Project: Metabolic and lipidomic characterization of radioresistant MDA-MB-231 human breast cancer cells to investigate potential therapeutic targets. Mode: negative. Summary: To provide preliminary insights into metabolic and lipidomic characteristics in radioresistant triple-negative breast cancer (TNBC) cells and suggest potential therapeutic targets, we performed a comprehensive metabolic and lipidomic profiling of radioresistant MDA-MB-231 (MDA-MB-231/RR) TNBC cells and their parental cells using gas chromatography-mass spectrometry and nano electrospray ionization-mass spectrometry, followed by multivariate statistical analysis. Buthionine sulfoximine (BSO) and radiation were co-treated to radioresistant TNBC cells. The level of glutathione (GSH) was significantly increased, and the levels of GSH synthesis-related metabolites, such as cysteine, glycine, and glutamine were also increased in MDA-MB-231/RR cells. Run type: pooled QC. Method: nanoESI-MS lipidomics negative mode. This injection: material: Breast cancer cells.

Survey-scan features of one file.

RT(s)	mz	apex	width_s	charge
108	549.3	3.2e3	7	-
108	630.3	2.8e3	1	-
109	557.1	5.5e3	13	-
109	618.1	4.1e3	10	-
109	591.7	3.2e3	1	-
109	789.4	6.3e3	9	-
109	635.0	3.1e3	10	1
109	837.5	2.8e3	9	-
109	835.6	4.8e3	7	-
109	889.6	3.4e3	10	-
109	1068.8	3.4e3	4	-
109	745.5	3.0e3	4	-
109	590.1	5.8e3	7	-
109	1063.2	3.5e3	8	-
109	792.4	3.1e3	5	-
109	626.2	3.0e3	4	-
109	612.9	5.0e3	9	-
109	577.7	4.6e3	2	-
109	750.5	4.0e3	4	-
109	820.4	3.0e3	10	-
109	817.6	3.0e3	2	-
109	862.6	2.9e3	4	-
109	551.1	4.7e3	7	-
109	591.1	4.1e3	11	-
109	746.7	3.6e3	7	-
109	764.5	3.0e3	5	-
109	773.5	3.4e3	5	-
109	836.8	3.3e3	3	-
109	775.3	3.1e3	4	-
109	579.5	2.8e3	1	-
109	648.3	2.8e3	7	-
109	616.1	7.4e3	7	-
109	559.4	6.3e3	1	-
109	759.5	4.8e3	1	-
109	719.6	4.7e3	4	-
109	1038.7	4.4e3	14	-
109	552.4	3.9e3	3	-
109	1066.9	3.7e3	4	-
109	810.7	3.7e3	2	-
109	591.6	3.1e3	1	-
109	757.4	3.1e3	9	-
109	624.4	2.9e3	4	-
110	844.5	3.9e3	10	1
110	591.0	3.7e3	2	-
110	1013.6	3.2e3	3	-
110	863.8	4.8e3	2	-
110	550.3	4.1e3	2	-
110	1062.5	3.9e3	1	-
110	1042.4	3.3e3	6	-
110	804.6	2.9e3	8	-
110	747.6	7.3e3	6	-
110	578.0	6.8e3	5	-
110	887.6	6.3e3	2	-
110	567.0	5.6e3	5	-
110	613.7	4.9e3	5	-
110	775.6	3.4e3	5	-
110	614.6	3.3e3	2	-
110	748.6	6.3e3	4	-
110	718.6	6.0e3	3	-
110	615.5	5.3e3	6	-
110	597.1	3.9e3	5	-
110	540.3	3.2e3	1	-
110	883.6	3.2e3	9	-
110	750.5	3.6e3	8	-
110	624.2	3.3e3	10	-
110	592.9	3.0e3	4	-
110	886.5	7.1e3	3	-
110	579.0	5.5e3	6	-
110	593.2	4.0e3	12	-
110	1012.5	3.3e3	6	-
110	758.7	4.0e3	3	-
110	634.1	3.6e3	7	-
110	640.2	3.2e3	2	-
110	1014.3	3.0e3	7	-
110	863.6	7.1e3	6	-
110	759.4	5.1e3	2	-
110	819.4	4.4e3	4	-
110	861.6	3.7e3	3	1
110	806.1	3.2e3	4	-
111	809.1	6.1e3	11	1
111	540.1	4.3e3	5	-
111	833.2	3.3e3	2	-
111	812.5	3.0e3	4	-
111	538.8	6.0e3	2	-
111	581.0	4.7e3	8	-
111	784.1	3.9e3	2	-
111	588.8	3.9e3	5	-
111	630.4	3.9e3	7	-
111	792.5	3.5e3	2	1
111	818.9	3.1e3	1	-
111	507.4	3.0e3	1	-
111	744.6	2.8e3	2	-
111	596.7	4.2e3	2	-
111	592.7	4.0e3	7	-
111	512.2	3.2e3	5	-
111	1084.1	2.9e3	1	-
111	745.6	2.8e3	6	-
111	593.5	4.8e3	1	-
111	617.0	4.5e3	5	-
111	1038.6	3.2e3	4	-
